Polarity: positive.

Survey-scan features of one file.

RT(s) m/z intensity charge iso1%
1057 778.212 1.5e2 1 53
1057 511.481 1.2e2 - -
1057 459.334 1.1e2 - -
1057 781.173 1.1e2 1 71
1057 497.476 8.9e1 - -
1057 694.685 8.7e1 - -
1057 503.335 6.6e1 - -
1057 744.539 5.5e1 - -
1057 676.649 1.5e2 - -
1057 692.678 1.2e2 - -
1057 371.270 8.3e1 - -
1057 720.705 6.6e1 - -
1057 145.988 4.7e1 - -
1057 591.386 4.4e1 - -
1058 696.617 1.2e2 - -
1058 569.446 1.1e2 - -
1058 533.357 1.0e2 - -
1058 547.375 9.3e1 - -
1058 681.566 6.8e1 - -
1058 792.223 5.6e1 - -
1058 514.522 5.6e1 - -
1058 728.620 1.2e2 - -
1058 415.298 1.1e2 - -
1058 313.231 9.9e1 - -
1058 655.558 9.4e1 - -
1058 533.349 8.7e1 - -
1058 584.593 7.8e1 - -
1058 368.303 6.4e1 - -
1058 458.362 4.9e1 - -
1059 585.485 1.4e2 - -
1059 657.555 1.3e2 - -
1059 545.469 1.2e2 - -
1059 429.311 1.1e2 - -
1059 718.684 8.8e1 - -
1059 358.260 5.6e1 - -
1059 709.608 5.4e1 - -
1059 752.513 3.8e1 - -
1060 473.358 1.6e2 - -
1060 366.316 1.4e2 - -
1060 627.533 1.2e2 - -
